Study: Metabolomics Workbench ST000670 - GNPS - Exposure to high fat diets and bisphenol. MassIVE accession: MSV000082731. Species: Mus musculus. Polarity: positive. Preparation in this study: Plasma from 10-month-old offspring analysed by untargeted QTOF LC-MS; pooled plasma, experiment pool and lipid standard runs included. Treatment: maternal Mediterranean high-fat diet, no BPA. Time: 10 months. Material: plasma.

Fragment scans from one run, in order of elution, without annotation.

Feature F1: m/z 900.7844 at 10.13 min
(900.787 100)
(600.508 62)
(599.503 33)
(602.517 22)
(601.510 16)
(880.747 13)
(883.758 12)
(603.518 10)
(598.492 5)
(897.776 4)
(597.487 3)

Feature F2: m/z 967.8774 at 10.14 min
(900.783 100)
(88.113 72)
(901.728 71)
(602.515 19)
(601.510 16)
(883.756 15)
(603.519 14)
(600.508 9)
(89.116 7)
(599.502 4)

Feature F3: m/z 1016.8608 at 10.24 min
(1016.865 100)
(987.815 67)
(88.113 16)
(601.519 16)
(987.721 10)
(623.505 4)
(927.709 4)
(902.725 3)
(625.513 3)
(905.760 3)

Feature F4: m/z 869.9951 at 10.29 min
(834.753 100)
(561.490 45)
(575.503 42)
(537.488 38)
(601.516 11)
(563.504 9)
(535.474 8)
(549.489 5)
(834.602 5)

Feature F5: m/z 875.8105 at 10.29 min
(577.512 100)
(578.516 79)
(858.759 63)
(601.512 61)
(576.507 60)
(602.516 55)
(834.755 31)
(575.501 29)
(600.506 27)
(561.489 10)
(579.527 9)
(537.488 8)
(580.530 6)
(604.531 6)
(603.526 6)
(840.742 5)
(574.491 5)
(599.507 5)

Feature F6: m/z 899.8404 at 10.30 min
(882.761 100)
(602.521 99)
(600.506 92)
(601.518 83)
(599.503 65)
(604.535 15)
(864.753 15)
(603.541 10)
(896.909 9)
(263.237 8)
(576.508 6)
(604.125 5)
(339.290 5)
(337.274 4)
(626.523 4)

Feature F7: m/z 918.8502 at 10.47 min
(613.893 100)
(614.897 69)
(612.888 16)
(611.881 10)
(916.346 6)
(615.901 5)
(918.855 5)

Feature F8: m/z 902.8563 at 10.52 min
(603.527 100)
(602.523 85)
(605.542 66)
(604.538 63)
(885.783 41)
(601.517 40)
(600.507 13)
(629.543 7)
(628.538 5)
(578.522 5)
(867.771 5)
(579.526 5)
(577.514 4)
(899.914 4)

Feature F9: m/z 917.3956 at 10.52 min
(612.886 100)
(613.894 61)
(611.880 8)
(614.895 5)
(603.529 5)
(602.524 4)

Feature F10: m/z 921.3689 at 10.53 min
(612.887 100)
(613.892 65)
(917.347 51)
(921.359 50)
(615.896 20)
(616.899 19)
(614.895 15)
(611.880 8)

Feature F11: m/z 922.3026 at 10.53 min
(922.304 100)
(615.897 7)
(616.901 7)
(614.898 4)
(613.888 2)
(612.887 2)
(917.347 2)
(617.905 2)
(601.523 1)
(575.508 1)
(633.859 1)
(623.505 1)

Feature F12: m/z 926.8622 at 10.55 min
(627.536 100)
(909.794 78)
(629.552 64)
(603.536 59)
(577.521 50)
(653.553 44)
(601.521 33)
(599.506 30)
(891.783 10)
(905.757 9)
(575.505 9)
(339.291 7)
(923.848 6)
(315.270 6)
(625.521 5)
(579.525 5)
(578.524 5)
(631.568 4)
(289.254 4)

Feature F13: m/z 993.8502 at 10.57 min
(976.834 100)
(629.552 41)
(993.861 18)
(655.567 17)
(959.806 15)
(677.551 13)
(653.551 11)
(651.535 7)
(627.538 6)
(679.566 6)
(649.519 6)
(631.567 6)

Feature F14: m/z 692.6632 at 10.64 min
(370.356 100)
(371.360 67)
(369.353 48)

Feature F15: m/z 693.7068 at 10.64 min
(370.357 100)
(371.360 98)
(369.353 33)
(372.363 29)

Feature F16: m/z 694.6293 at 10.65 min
(371.360 100)
(370.355 84)
(372.363 50)
(369.353 23)
(579.533 18)
(694.634 16)
(373.366 5)

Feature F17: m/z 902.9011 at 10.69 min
(603.532 100)
(601.518 50)
(605.547 47)
(629.550 27)
(885.791 24)
(575.504 18)
(577.519 15)
(605.138 8)
(604.563 8)
(265.253 5)
(899.923 5)
(605.330 4)
(631.566 4)
(339.290 4)

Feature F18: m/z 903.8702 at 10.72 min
(604.539 100)
(603.537 56)
(602.525 36)
(606.555 34)
(601.521 18)
(605.553 17)
(630.556 12)
(886.797 11)
(578.524 9)
(576.508 5)
(577.521 5)
(629.552 5)

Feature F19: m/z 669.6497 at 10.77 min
(371.360 100)
(370.356 80)
(372.362 42)
(369.352 38)

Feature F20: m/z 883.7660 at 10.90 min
(883.774 100)
(878.817 44)
(605.551 30)
(577.520 27)
(579.536 23)

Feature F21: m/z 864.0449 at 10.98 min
(369.353 100)
(564.543 26)
(563.540 16)
(690.623 14)
(590.562 10)
(846.806 7)
(604.536 5)
(565.560 4)

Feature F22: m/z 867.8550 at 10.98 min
(580.539 100)
(579.536 59)

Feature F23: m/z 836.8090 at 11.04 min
(537.523 100)
(563.538 99)
(836.805 68)
(397.382 52)
(579.535 30)
(369.351 27)
(694.648 24)
(577.518 22)
(819.780 16)
(565.554 9)
(591.572 7)
(184.073 6)
(694.540 4)

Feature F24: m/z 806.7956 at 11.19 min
(492.406 100)
(806.800 89)
(533.532 81)
(535.547 67)
(184.073 60)
(383.369 33)
(561.561 33)
(507.516 31)
(363.172 16)
(383.339 13)
(475.303 9)
(419.230 8)
(623.490 8)
(747.493 7)
(492.171 7)
(325.218 6)
(623.513 6)
(307.103 4)

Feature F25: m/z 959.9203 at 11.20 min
(937.823 100)
(660.602 70)
(662.619 66)
(602.525 59)
(601.520 33)
(659.600 30)
(661.615 29)
(942.859 15)
(632.571 7)
(630.559 5)
(604.538 5)
(806.573 4)
(631.566 4)

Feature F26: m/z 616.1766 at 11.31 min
(413.266 100)
(616.180 95)
(397.382 38)
(557.164 14)
(102.128 4)

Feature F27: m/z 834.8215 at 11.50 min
(758.572 100)
(561.563 22)
(184.073 18)
(535.546 18)

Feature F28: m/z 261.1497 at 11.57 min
(238.069 100)
(98.975 88)
(159.013 80)
(219.085 75)
(140.002 60)
(195.052 57)
(177.006 48)
(218.068 47)
(195.016 44)
(261.149 41)
(237.060 39)
(201.062 36)
(242.971 35)
(178.065 34)
(201.031 31)
(196.018 31)
(141.000 30)
(102.134 29)
(158.013 28)
(117.992 27)
(196.055 27)
(134.996 26)
(178.023 25)
(177.043 25)
(116.985 24)
(177.034 21)
(177.055 21)
(175.109 21)

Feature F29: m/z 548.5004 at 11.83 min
(475.414 100)
(419.353 94)
(548.505 76)
(149.059 68)
(149.024 46)
(167.068 30)
(531.485 20)
(489.243 17)
(107.047 15)
(121.063 13)
(163.110 12)
(468.384 12)
(102.130 9)
(507.260 7)
(451.367 6)
(531.411 5)
(313.241 5)
(419.384 5)
(88.109 5)
(205.121 5)
(314.887 4)

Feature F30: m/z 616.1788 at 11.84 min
(616.177 100)
(557.167 15)
(548.507 12)
(419.352 10)
(475.411 7)
(149.058 4)
(498.147 3)
(614.200 3)
(102.126 2)
(548.615 2)
(548.359 2)
(599.432 2)
(548.469 2)
(451.364 1)
(167.070 1)
(175.136 1)
(581.536 1)
(531.402 1)
(487.231 1)
(548.267 1)
(475.433 1)
(387.918 1)

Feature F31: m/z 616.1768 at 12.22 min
(616.177 100)
(557.164 16)
(599.436 2)
(498.149 2)
(102.127 1)

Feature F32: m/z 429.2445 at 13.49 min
(429.241 100)
(165.091 46)
(383.334 11)
(163.110 8)
(205.122 8)
(191.107 5)
(177.090 5)
(149.095 4)
(371.161 4)
(88.111 4)
(401.337 4)
(219.140 3)
(303.232 2)
(175.110 2)
(233.151 2)
(177.125 2)

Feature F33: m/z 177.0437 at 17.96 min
(98.975 100)
(134.999 50)
(149.022 37)
(116.985 36)
(71.952 20)
(54.990 17)
(119.089 17)
(56.968 16)
(121.028 13)
(159.108 10)
(118.101 8)
(177.043 6)
(59.077 6)
(56.976 6)
(163.006 5)
(158.993 5)
(149.931 5)
(135.062 4)
(132.081 4)

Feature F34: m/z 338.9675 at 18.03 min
(195.016 100)
(292.986 66)
(274.976 57)
(149.023 48)
(237.031 36)
(313.227 29)
(177.004 27)
(313.159 22)
(198.990 17)
(335.031 13)
(172.942 13)
(237.062 12)
(98.973 12)
(256.135 12)
(250.982 11)
(208.961 10)
(195.051 10)
(253.017 9)
(134.994 8)
(219.023 8)
(205.087 8)
(158.994 8)
(313.140 7)
(296.980 7)
(279.034 7)
(270.951 7)
(252.186 7)
(250.995 7)

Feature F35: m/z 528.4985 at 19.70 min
(511.351 100)
(511.476 71)
(175.131 29)
(528.497 12)
(87.047 11)
(291.219 9)
(511.385 8)
(203.127 7)
(311.258 6)
(221.138 5)
